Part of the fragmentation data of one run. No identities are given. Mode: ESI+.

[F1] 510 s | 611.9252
105.0703	4
155.1044	2
165.0950	3
173.1542	6
183.1010	5
195.1001	3
213.1152	2
233.1757	3
293.1777	4
311.2208	3
313.1954	3
317.1698	3
333.1670	2
359.2235	3
411.3694	4
427.3560	3
437.3614	5
447.2869	2
463.1621	2
503.3579	4
608.4626	2
611.9257	100

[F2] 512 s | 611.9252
93.0683	3
97.0637	3
111.0763	3
115.1134	7
117.0933	3
149.0972	3
151.1115	3
167.1043	3
173.1529	5
183.0667	2
195.1026	3
293.1768	2
311.2193	3
359.1783	3
369.2617	4
370.2599	3
371.2425	3
401.3686	2
411.3625	5
412.3604	4
561.3959	3
611.9249	100

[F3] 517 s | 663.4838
117.0865	11
123.1169	14
173.1531	20
184.0726	12
189.1095	9
209.1139	10
231.1969	9
233.1803	10
251.1451	10
293.1681	10
311.2233	9
347.2266	9
349.1972	11
377.1931	11
405.2259	13
405.2645	16
407.2441	10
503.3750	11
517.3464	10
561.4022	9
661.4642	65
663.4781	100

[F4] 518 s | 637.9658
115.1129	57
117.0902	81
135.1155	22
165.0913	20
173.1534	100
197.1172	29
211.0952	23
231.1964	26
233.1737	39
311.2180	40
369.2393	20
369.2610	30
371.2417	54
380.2462	25
427.3033	22
429.2820	23
487.3242	23
525.3436	33
563.3737	32
621.4214	23
635.4622	92
636.4535	66

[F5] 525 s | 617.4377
223.0962	2
227.1273	2
247.1692	2
315.1573	2
331.1511	11
333.1141	2
333.1654	28
334.1700	9
335.1801	4
339.2931	2
361.2000	4
363.2141	2
395.3582	2
411.3677	2
459.3416	2
462.3684	2
473.3523	2
615.0684	3
615.4243	9
615.5025	2
615.5801	2
617.4379	100

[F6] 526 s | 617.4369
123.1182	2
169.0810	2
179.1002	3
183.1026	3
235.0983	2
249.1501	2
259.1288	2
265.1048	3
267.0919	2
331.1487	13
332.1561	3
333.1663	29
334.1704	5
335.1797	7
361.1951	3
361.2333	3
363.2144	3
393.3491	3
411.3561	2
600.4777	2
615.4207	10
617.4387	100

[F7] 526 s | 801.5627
115.0751	66
117.0918	58
175.1336	44
233.1754	92
380.2450	59
389.2516	67
438.2895	73
447.2936	70
467.3078	100
496.8207	45
505.3357	45
525.3517	77
554.3643	51
563.3749	66
564.3802	47
583.3906	53
621.4153	81
679.4565	62
680.4647	48
737.5011	53
795.5458	60
799.5370	63

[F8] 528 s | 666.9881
87.0454	28
115.1121	85
117.0910	34
173.1534	100
174.1589	21
178.1330	19
231.1944	33
233.1743	32
295.1494	32
311.2185	32
369.2576	19
370.2645	22
371.2428	22
389.2514	23
427.3033	28
429.2815	43
447.2857	21
485.3459	19
561.3963	21
601.4357	27
663.4725	30
664.4794	25

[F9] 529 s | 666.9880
101.0720	13
115.1140	54
117.0925	29
173.1531	100
174.1589	11
175.1321	12
185.1341	12
231.1960	46
233.1757	18
311.2228	14
313.2007	12
329.2279	11
331.2113	13
359.2220	11
369.2623	22
371.2381	30
387.2717	16
429.2822	24
659.4697	14
663.4815	21
664.4817	15
665.4758	18

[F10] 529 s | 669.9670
115.1122	3
117.0923	2
173.1551	9
231.1947	2
311.2163	2
315.1548	2
319.1967	1
369.2583	2
371.2411	3
377.2253	2
389.2412	2
391.2471	2
412.3909	2
415.2098	2
417.2234	3
427.2969	2
429.2820	2
485.3384	1
601.4250	1
667.1287	3
667.4597	3
669.9681	100

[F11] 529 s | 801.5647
117.0916	48
186.1228	34
233.1743	36
371.2405	42
389.2506	58
409.2642	43
417.2212	41
429.2787	38
438.2865	46
447.2936	42
467.3102	57
505.3342	53
506.3353	33
517.2739	39
525.3542	54
563.3775	46
621.4202	47
679.4616	49
737.4990	61
795.5452	73
799.5386	58
801.5560	100

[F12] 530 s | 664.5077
115.1129	38
117.0930	27
173.1536	100
174.1555	15
175.1327	20
189.1492	10
231.1954	20
233.1735	16
311.2191	12
369.2614	13
371.2345	9
377.2307	15
387.2678	11
428.3084	9
429.2804	19
445.3129	10
487.3198	10
506.3906	9
602.4309	11
621.4194	11
661.4673	36
662.4683	41

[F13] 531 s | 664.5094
101.0978	13
115.1125	41
117.0921	36
159.1403	22
171.1357	31
173.1535	100
175.1326	15
183.0972	12
231.1956	17
233.1705	14
255.1527	13
279.1540	18
347.2129	13
371.2389	26
377.1891	13
387.2740	19
429.2775	19
603.3988	13
621.4186	13
661.4639	52
662.4637	34
662.5138	27

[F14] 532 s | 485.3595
107.0903	5
109.0612	5
121.1016	5
133.0983	5
135.1139	5
161.0981	6
183.0729	4
195.1234	5
201.0869	100
202.0924	9
202.1398	5
203.0967	11
209.0813	7
240.1904	5
253.0681	5
482.3766	5
485.3597	93

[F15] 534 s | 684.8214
115.0774	10
115.1088	16
173.1527	63
174.1563	11
201.1677	10
227.1319	11
231.1940	11
233.1782	18
311.2197	14
371.2420	10
387.2624	10
399.2267	12
401.2288	100
403.2438	84
404.2484	16
429.2593	31
445.3082	10
466.3122	13
601.4232	10
621.4207	13
679.4636	13
681.4676	10

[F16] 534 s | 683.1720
115.1113	13
117.0924	26
118.0963	13
167.1093	14
173.1529	61
231.1961	12
233.1765	22
249.1488	12
263.1613	21
272.1992	13
311.2165	21
361.2295	12
369.2603	12
399.2112	38
401.2292	100
402.2349	21
403.2406	32
417.2361	12
429.2619	21
445.3081	13
679.5141	13
681.4706	17

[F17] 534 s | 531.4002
93.0717	6
163.0988	7
219.1025	7
223.1282	21
232.1389	6
233.0681	6
233.1147	100
234.1174	36
235.1317	13
244.1510	7
247.1599	6
249.1460	30
265.1719	8
271.1461	6
273.1489	6
274.1450	13
310.2558	7
329.2248	6
445.1759	6
445.3608	6
529.4616	6
531.3976	30

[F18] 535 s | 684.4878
115.1101	13
117.0908	30
133.1029	15
173.1524	48
175.1333	13
231.1948	19
232.1959	13
233.1743	17
311.2200	20
313.1950	18
369.2563	13
371.2393	28
401.2283	100
402.2337	33
403.2441	89
404.2460	16
429.2676	28
485.3364	13
505.3379	12
619.4388	23
679.4601	16
684.4862	17

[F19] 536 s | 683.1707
115.1113	12
117.0909	33
149.0931	10
173.1551	52
174.1534	10
231.1944	15
233.1687	12
311.2191	11
369.2580	11
371.2372	13
399.2156	17
401.2283	100
402.2303	40
403.2462	21
427.2534	9
427.3048	9
429.2650	11
445.3203	9
503.3551	9
621.4150	10
679.4521	13
681.4664	11

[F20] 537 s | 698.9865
97.0687	2
115.1103	3
117.0912	3
173.1534	10
183.1009	2
231.1944	4
232.1980	2
233.1730	2
261.1489	7
317.1752	3
369.2608	3
371.2398	3
377.2319	4
387.2703	4
411.3523	2
415.2104	5
417.2238	17
418.2291	2
545.4200	2
561.3925	3
697.4613	6
698.9860	100

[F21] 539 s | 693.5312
87.0461	13
115.1129	38
117.0914	32
157.1214	15
173.1535	100
174.1562	18
214.1500	18
231.1954	29
233.1755	29
249.1840	12
289.2349	12
295.1481	12
311.2198	20
359.2201	15
369.2638	15
371.2343	19
377.2314	19
379.2470	19
429.2807	20
545.3707	15
561.4080	12
691.5039	50

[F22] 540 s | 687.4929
115.1124	19
117.0927	13
173.1533	76
231.1954	12
311.2199	11
313.1938	10
341.2050	10
369.2640	9
399.2765	11
401.2283	100
402.2341	37
403.2371	15
405.2300	15
417.2269	15
427.2983	15
429.2703	26
430.2630	10
431.2809	14
487.3253	13
679.4520	13
684.4871	15
685.5015	70

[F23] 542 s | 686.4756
115.1134	8
117.0905	8
173.1539	30
175.1341	6
231.1933	15
233.1729	12
261.1449	11
371.2428	6
401.2287	74
402.2317	25
403.2426	13
405.2248	11
427.2991	7
429.2631	16
445.3095	7
485.3434	6
487.3251	13
621.4165	9
679.4530	8
683.4806	12
684.4874	13
686.4742	100

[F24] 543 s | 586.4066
104.0073	7
173.1396	9
191.1081	11
196.1040	8
255.1576	7
275.1599	13
299.1620	52
299.2309	7
300.1659	25
301.1788	10
303.1562	9
303.1926	28
305.1707	100
317.2407	7
327.1924	13
328.1891	8
331.1930	11
347.2123	7
582.8698	7
583.4341	16
584.0588	9
584.4397	31

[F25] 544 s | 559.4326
261.1465	7
275.1613	100
276.1652	24
559.4314	19

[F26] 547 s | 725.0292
115.1119	46
173.1544	100
174.1603	15
175.1358	13
197.1179	14
231.1942	55
233.1757	21
255.1552	17
289.2381	30
311.2203	18
311.2900	16
369.2594	22
371.2380	27
387.2676	24
427.2983	13
429.2818	23
445.3109	22
485.3472	17
545.3629	14
621.4170	15
721.5154	13
721.5577	14

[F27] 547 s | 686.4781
117.0933	6
173.1543	18
231.1958	7
233.1757	6
311.2175	5
313.2040	6
369.2629	10
401.2302	32
402.2324	14
403.2441	9
404.2516	8
427.3009	5
429.2764	7
431.2796	5
437.3027	7
485.3441	6
487.3228	7
621.4139	6
679.4623	5
683.4869	9
684.4856	5
686.4753	100

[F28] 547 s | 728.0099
115.1124	6
151.1154	2
173.1541	12
231.1944	3
311.2936	2
339.3210	4
371.2419	2
429.2849	3
431.2726	2
443.2368	2
445.2546	4
447.2711	2
469.2942	2
543.3840	3
561.4043	3
621.4125	2
680.4663	2
724.8359	6
725.1684	10
725.5037	9
725.8389	4
728.0083	100

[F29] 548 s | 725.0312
105.0705	15
115.1139	32
117.0912	46
173.1534	100
174.1569	15
175.1322	16
185.1385	15
214.1530	18
231.1941	56
232.1964	13
233.1732	14
234.1801	12
262.2536	15
289.2384	15
311.2943	14
369.2624	16
371.2430	32
427.3043	13
429.2805	21
469.2953	16
487.3276	22
601.4265	15

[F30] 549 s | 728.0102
115.1130	3
173.1541	10
174.1559	3
214.1557	2
231.1935	3
262.2511	4
311.2204	3
311.2925	3
369.2592	3
371.2401	4
417.2287	4
429.2787	4
443.2717	2
445.2631	3
469.2940	4
503.3458	2
561.4013	2
724.8392	7
725.1727	13
725.5010	12
725.8448	6
728.0102	100

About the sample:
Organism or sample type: Homo sapiens
Acquired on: maXis
Study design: Skin swab metabolomics from transplant recipients on immunosuppressant therapy. Swabs were taken from face, hand and axilla at two visits (clinic ). The design supports comparing body sites within the same subjects.
Preparation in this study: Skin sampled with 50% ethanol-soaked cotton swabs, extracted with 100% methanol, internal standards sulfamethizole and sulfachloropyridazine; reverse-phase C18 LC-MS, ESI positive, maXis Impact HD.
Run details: time: lab visit; treatment: immunosuppressant therapy after organ transplant; side: Right; material: hand skin swab; method: reverse phase C18, ESI positive, maXis Impact HD; clinical group: transplant recipients, chronic illness; extract: methanol 100%
Title: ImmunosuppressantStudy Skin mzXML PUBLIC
